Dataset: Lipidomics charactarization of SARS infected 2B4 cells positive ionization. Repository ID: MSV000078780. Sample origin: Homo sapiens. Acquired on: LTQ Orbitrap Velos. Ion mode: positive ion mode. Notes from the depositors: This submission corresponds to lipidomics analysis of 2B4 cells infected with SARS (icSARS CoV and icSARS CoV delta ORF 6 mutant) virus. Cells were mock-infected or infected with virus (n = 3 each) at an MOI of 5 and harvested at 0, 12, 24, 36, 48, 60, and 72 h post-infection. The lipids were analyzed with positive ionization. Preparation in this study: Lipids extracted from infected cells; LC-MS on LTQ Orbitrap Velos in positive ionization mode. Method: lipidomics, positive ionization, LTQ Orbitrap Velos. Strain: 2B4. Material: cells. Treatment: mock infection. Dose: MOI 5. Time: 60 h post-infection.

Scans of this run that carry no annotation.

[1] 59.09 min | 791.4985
strong (>30%): 183.9771 417.4043 435.4218 606.5435
medium (5-30%): 184.9663 321.9083 605.5658 650.5443 774.4828
weak (<5%): 607.2104 649.5291 731.4585 747.5552 773.8002

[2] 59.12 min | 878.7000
strong (>30%): 184.0098 737.6544
medium (5-30%): 819.7098
weak (<5%): 577.5845 579.5536 605.5712 695.7762 761.6786

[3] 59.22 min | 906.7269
strong (>30%): 184.0289
medium (5-30%): 592.5943 723.7560 847.7764
weak (<5%): 184.9951 554.4360 646.6020 765.7443 889.6772

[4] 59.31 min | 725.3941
strong (>30%): 351.3291 364.2505 365.2461 708.4007
medium (5-30%): 333.3073 339.9757 361.3326 362.2442 666.5623 707.7532
weak (<5%): 601.5826 627.6252 669.6064 682.5829

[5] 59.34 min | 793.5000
strong (>30%): 184.1091 417.4911 418.5105 435.4545 436.4717 437.5280 608.6904 652.5931 776.4567
medium (5-30%): 185.0789 322.1582 323.0761 324.0238 606.6063

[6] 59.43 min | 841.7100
strong (>30%): 781.6852 782.6672
medium (5-30%): 184.0119 656.6106 780.7137 823.7180
weak (<5%): 657.6398 679.8204 783.6028

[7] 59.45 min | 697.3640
strong (>30%): 323.2734 678.7057 679.6757 680.3466
medium (5-30%): 305.2978 311.3118 339.9642 599.5710 641.5504
weak (<5%): 312.2453 573.5005 661.0352 661.8510

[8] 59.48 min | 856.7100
strong (>30%): 184.0007
medium (5-30%): 185.0006 694.7672 715.6793 796.6251 797.6273 838.7601
weak (<5%): 505.3450 714.7056 769.4846 791.5743 798.6736 813.6383

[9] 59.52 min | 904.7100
strong (>30%): 183.9925
medium (5-30%): 594.4890 603.5877 605.5538 721.7410 763.8144 768.5451 845.6915 886.8100 887.7325
weak (<5%): 604.4895 631.6005 782.6011 817.5858

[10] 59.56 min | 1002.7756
strong (>30%): 660.7524 984.8552
medium (5-30%): 642.7164 648.8369 678.7988 840.8546 866.7023 917.9125 984.0989 986.7294
weak (<5%): 780.3824 926.6021 947.4716 985.7739

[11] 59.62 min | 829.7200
strong (>30%): 184.0162
medium (5-30%): 688.6598 811.7346
weak (<5%): 184.9836

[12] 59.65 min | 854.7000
strong (>30%): 184.0020 713.6569
medium (5-30%): 712.6587 794.6439 795.5964 854.7119
weak (<5%): 184.8489 504.3279 655.6060 692.7111 714.3118 796.5807

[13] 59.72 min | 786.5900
strong (>30%): 184.0024 392.2920 395.3474 448.3480
medium (5-30%): 339.2640 364.2451 420.2972 474.3685 768.6367
weak (<5%): 294.2552 367.3135 390.2647 423.3948 645.6268

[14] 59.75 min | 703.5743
strong (>30%): 184.0190
medium (5-30%): 364.2507 365.2491 685.6014
weak (<5%): 339.2427 340.2415

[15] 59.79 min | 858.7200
strong (>30%): 184.0024
medium (5-30%): 184.9750 474.4235 696.7792 717.6711 815.6210 840.7318
weak (<5%): 185.9685 282.9734 673.5728 771.5389 798.8222 799.7142 816.6393

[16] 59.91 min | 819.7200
strong (>30%): 184.0175
medium (5-30%): 184.9974 186.0092 800.7180 801.7361
weak (<5%): 673.6930 695.6706 819.7321

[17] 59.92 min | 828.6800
strong (>30%): 184.0182 687.6523
medium (5-30%): 629.5832 666.6949 810.8107
weak (<5%): 184.8280 452.4812 560.4364 588.4868 643.6936 769.5813 811.5783

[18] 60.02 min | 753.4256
strong (>30%): 361.3538 379.3776 392.2984 736.4318
medium (5-30%): 339.9911 362.2588 364.2627 393.2925 735.7437
weak (<5%): 390.2966 612.5694 709.6198 710.6330 734.8307

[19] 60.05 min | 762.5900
strong (>30%): 184.0155 577.5463
medium (5-30%): 185.0094 186.0213
weak (<5%): 621.5874

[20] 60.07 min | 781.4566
strong (>30%): 389.3645 407.3858
medium (5-30%): 339.9441 656.6547 657.6343 764.4103
weak (<5%): 392.2573 721.5562 763.6862

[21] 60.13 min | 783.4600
strong (>30%): 184.0150 389.4102 391.4126 407.3904 408.4167 409.4187 723.5436 724.5555 766.4667
medium (5-30%): 339.9664 341.9876 390.4138 599.5312 765.7687

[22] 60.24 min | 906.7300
strong (>30%): 183.9863
medium (5-30%): 185.0652 355.1370 429.1112 646.5701 765.7733
weak (<5%): 340.9897 592.6079 620.5178 723.6622 770.6392 821.4367 888.5369 889.5496

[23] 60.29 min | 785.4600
strong (>30%): 183.9978 391.3975 408.4193 409.3988 725.5120
medium (5-30%): 184.9932 341.9740 390.3667 392.3914 407.4597 410.4336 726.5750 767.7850 768.4818

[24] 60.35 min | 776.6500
strong (>30%): 183.9912 392.2526 591.5304
medium (5-30%): 385.2519 390.2356 577.5059 635.5625 758.5552
weak (<5%): 184.9920 387.2276 652.6147 733.4637

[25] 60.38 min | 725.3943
strong (>30%): 351.3114 362.2503 364.2425 365.2459 666.5051 707.5280 708.3812
medium (5-30%): 333.3156 339.9898 361.2348 601.6401 627.5093 682.5964
weak (<5%): 669.5453

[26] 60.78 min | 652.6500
strong (>30%): 634.6701
medium (5-30%): 385.3594 633.6761 635.5956
weak (<5%): 284.2650 285.2947 341.2804 384.3612

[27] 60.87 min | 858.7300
strong (>30%): 184.0040 696.7017
medium (5-30%): 185.0100
weak (<5%): 186.0081 474.3596 593.5706 673.6431 717.7791 771.5334 840.6911

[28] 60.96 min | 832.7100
strong (>30%): 184.0315 691.6929
medium (5-30%): 185.0232 690.6987
weak (<5%): 186.0146 689.6862 832.7107

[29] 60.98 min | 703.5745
strong (>30%): 184.0095
medium (5-30%): 364.2339 365.2456 685.5870
weak (<5%): 184.9201 339.2621 340.2677

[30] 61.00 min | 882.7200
strong (>30%): 184.0106 741.6977
medium (5-30%): 184.9975 622.6236 823.7277
weak (<5%): 186.0212 826.6757

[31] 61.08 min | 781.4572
strong (>30%): 389.3973 407.4146
medium (5-30%): 339.9658 763.8273 764.4466

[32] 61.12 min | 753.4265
strong (>30%): 361.3235 379.3744 392.2789 736.4435
medium (5-30%): 339.9598 362.2482 364.2491 393.2961 734.7390 735.7063
weak (<5%): 365.2648 612.5439 697.6830 709.5165

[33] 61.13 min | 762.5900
strong (>30%): 184.0117
medium (5-30%): 184.9954 186.0114 577.5540 621.6332
weak (<5%): 762.5854

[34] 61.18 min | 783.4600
strong (>30%): 183.9904 407.3987 409.3816 723.5048 724.4915 766.3682
medium (5-30%): 340.0029 342.0327 389.3499 391.3647 408.3975 599.4796 600.5153 642.6656

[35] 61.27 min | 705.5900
strong (>30%): 184.0303
medium (5-30%): 579.3886 687.6213
weak (<5%): 185.0182

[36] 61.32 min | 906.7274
strong (>30%): 183.9746
medium (5-30%): 594.5718 765.7709 847.6944
weak (<5%): 184.8054 282.9040 646.5654 723.6748 770.5825 888.7349 889.7738

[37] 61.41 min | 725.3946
strong (>30%): 351.3455 364.2419 365.2523 666.5273 707.8296 708.4578
medium (5-30%): 333.3396 339.9861 361.2623 362.2835 627.5598 706.7844
weak (<5%): 601.6525 682.5933

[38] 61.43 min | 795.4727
strong (>30%): 184.0345 403.4326 421.4156 654.6065
medium (5-30%): 264.2625 339.9788 614.6793 615.7672 648.8156 670.6845 735.5692 736.5607 777.7781 778.5223

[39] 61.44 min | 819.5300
strong (>30%): 184.0319 445.4876 463.4631
medium (5-30%): 185.0356 321.9632 634.6276 673.7210 678.6973 695.6814 800.7816 801.8683 802.6001
weak (<5%): 464.1328 759.6097

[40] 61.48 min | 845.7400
strong (>30%): 183.9932 827.7273
medium (5-30%): 184.9857 185.9837 660.6224 683.7285 704.6907 826.7609
weak (<5%): 459.2573 507.2253 682.7518 721.6962 786.6154 787.5877

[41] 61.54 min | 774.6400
strong (>30%): 184.0088
medium (5-30%): 390.2543 633.5948 731.4989
weak (<5%): 185.0154 385.2551 589.5437 756.6427

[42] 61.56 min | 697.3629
strong (>30%): 678.7313 679.7191
medium (5-30%): 305.3282 323.3122 340.0181 641.5300 680.3828
weak (<5%): 311.2617 573.5486 599.5695 661.7354

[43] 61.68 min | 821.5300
strong (>30%): 183.9953 445.4712 446.4578 447.4590 463.4368 464.5057 465.4756 804.5522
medium (5-30%): 184.9462 321.9628 549.5275 550.5253 696.6366 803.7214

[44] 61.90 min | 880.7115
strong (>30%): 183.9964
medium (5-30%): 579.4607 739.6819 820.6431 821.6450 863.6232
weak (<5%): 580.4985 594.4633 604.6255 605.6143 607.5521 697.6993 793.4769 862.7295

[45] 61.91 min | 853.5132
strong (>30%): 479.5062 836.4534
medium (5-30%): 793.6594 794.6758
weak (<5%): 184.0074 480.1989 577.5572 578.5620 579.5386 711.6959 712.6879 809.6715 837.1508

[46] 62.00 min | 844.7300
strong (>30%): 184.0158 703.6967
medium (5-30%): 185.0123 659.6036 825.7570 826.7787
weak (<5%): 682.7422

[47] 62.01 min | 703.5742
strong (>30%): 184.0542
medium (5-30%): 364.2571 365.2725 685.6142
weak (<5%): 340.2991

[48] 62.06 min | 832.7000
strong (>30%): 184.0107 691.6644
medium (5-30%): 185.0144 773.5247
weak (<5%): 186.0054 689.7089 690.6864 706.4495 745.5586 814.7192

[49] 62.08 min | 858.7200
strong (>30%): 184.0097 696.7214
medium (5-30%): 185.0173 282.9783 474.4338 561.5934 577.4775 599.6039 673.5745 717.6950 771.6239 840.7069 841.6948
weak (<5%): 611.5470

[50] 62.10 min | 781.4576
strong (>30%): 389.4136 407.3835
medium (5-30%): 339.9857 721.5522 763.8784 764.5693
weak (<5%): 184.0706 392.3364 393.3476 420.2626 421.4417 640.6882 656.7497 722.5991

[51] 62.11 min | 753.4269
strong (>30%): 361.3080 379.3604 392.2762 393.2940 736.3894
medium (5-30%): 340.0473 362.2176 364.2152 365.2089 612.6040 697.6111 735.6053
weak (<5%): 390.3951 391.3420

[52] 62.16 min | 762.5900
strong (>30%): 184.0289 577.5334
medium (5-30%): 185.0212 186.0013 621.6295 762.5861
weak (<5%): 378.3422

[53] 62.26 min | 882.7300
strong (>30%): 184.0249 741.6962
medium (5-30%): 184.9780 197.1029 282.9948 622.5004 623.4946 795.4769 823.6006 847.5277 864.5492 865.7382 882.7236
weak (<5%): 621.4505

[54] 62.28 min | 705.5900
strong (>30%): 184.0171
medium (5-30%): 185.0247 579.3618 687.6245

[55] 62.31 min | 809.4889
strong (>30%): 417.3853 435.4060
medium (5-30%): 183.9768 340.0030 749.4976 750.5184 792.3080

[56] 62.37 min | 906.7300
strong (>30%): 184.0118
medium (5-30%): 184.9374 594.5259 607.5487 646.6113 765.7236 847.7802
weak (<5%): 286.9434 604.4710 647.5067 770.6271 846.7731 888.7568 889.7282

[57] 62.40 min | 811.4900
strong (>30%): 417.4326 419.4100 435.4429 436.4399 437.4473 630.6263 794.4683
medium (5-30%): 184.0061 339.9678 418.4180 631.6447 648.7202 751.5041 752.5869

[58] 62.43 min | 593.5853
strong (>30%): 183.1389 197.1386 211.2111 225.1343 239.2250 281.3515 297.2594 309.3628 319.3005 337.2860 585.0801
medium (5-30%): 141.0799 155.1175 169.1438

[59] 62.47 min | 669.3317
strong (>30%): 650.7037 651.6696 652.3167
medium (5-30%): 283.3129 292.2551 295.2557 311.3596 340.0005 544.5764 545.5647
weak (<5%): 277.2603 284.2412 293.3430 613.3180

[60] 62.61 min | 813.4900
strong (>30%): 184.0231 436.4755 437.4609 628.5556
medium (5-30%): 207.9609 418.4554 419.4738 435.4460 438.4717 439.5185 627.5858 753.5891 795.7993 796.5753
